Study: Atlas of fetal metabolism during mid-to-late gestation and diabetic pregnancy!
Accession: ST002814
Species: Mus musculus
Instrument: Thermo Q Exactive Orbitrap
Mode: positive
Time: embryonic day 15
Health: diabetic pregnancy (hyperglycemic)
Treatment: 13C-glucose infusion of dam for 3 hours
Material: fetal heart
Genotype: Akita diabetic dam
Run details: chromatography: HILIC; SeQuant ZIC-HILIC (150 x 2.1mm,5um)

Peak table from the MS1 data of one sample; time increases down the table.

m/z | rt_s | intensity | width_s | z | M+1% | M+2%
137.0397 | 268 | 2.0e4 | 20 | - | - | -
226.1076 | 268 | 1.3e4 | 46 | - | - | -
422.1845 | 268 | 1.1e4 | 30 | - | - | -
175.0019 | 271 | 1.4e5 | 29 | - | - | -
132.0968 | 271 | 1.4e5 | 16 | - | - | -
204.0901 | 271 | 1.1e5 | 32 | - | - | -
295.0664 | 271 | 6.8e4 | 26 | - | - | -
176.0660 | 271 | 4.5e4 | 35 | - | - | -
345.1306 | 271 | 3.6e4 | 23 | - | - | -
370.1156 | 271 | 2.4e4 | 19 | - | - | -
258.1197 | 271 | 1.8e4 | 16 | - | - | -
342.1701 | 271 | 1.5e4 | 23 | - | - | -
232.1293 | 271 | 1.3e4 | 23 | - | - | -
200.0546 | 271 | 1.3e4 | 16 | - | - | -
235.1695 | 271 | 1.2e4 | 23 | - | - | -
342.3116 | 275 | 1.5e5 | 29 | 1 | 22 | -
204.1154 | 275 | 1.2e5 | 26 | - | - | -
231.0742 | 275 | 7.9e4 | 29 | - | - | -
221.0923 | 275 | 7.5e4 | 29 | - | - | -
132.0956 | 275 | 6.5e4 | 26 | - | - | -
76.0765 | 275 | 6.4e4 | 36 | - | - | -
133.1081 | 275 | 4.5e4 | 48 | - | - | -
420.1802 | 275 | 3.6e4 | 23 | - | - | -
197.0784 | 275 | 3.5e4 | 23 | - | - | -
319.1401 | 275 | 2.8e4 | 36 | - | - | -
217.0684 | 275 | 2.6e4 | 26 | - | - | -
201.1964 | 275 | 2.0e4 | 16 | - | - | -
144.1206 | 275 | 2.0e4 | 29 | - | - | -
269.1373 | 275 | 1.6e4 | 29 | - | - | -
164.0920 | 278 | 7.7e4 | 61 | - | - | -
168.0769 | 278 | 6.8e4 | 32 | - | - | -
192.0657 | 278 | 5.8e4 | 29 | - | - | -
102.0667 | 278 | 3.4e4 | 35 | - | - | -
145.0497 | 278 | 3.0e4 | 32 | - | - | -
186.1604 | 278 | 2.4e4 | 16 | - | - | -
267.1339 | 278 | 2.1e4 | 33 | - | - | -
212.1756 | 278 | 1.4e4 | 16 | - | - | -
344.3273 | 278 | 1.3e4 | 19 | - | - | -
204.3560 | 278 | 9.8e3 | 16 | - | - | -
132.1063 | 281 | 1.1e5 | 42 | - | - | -
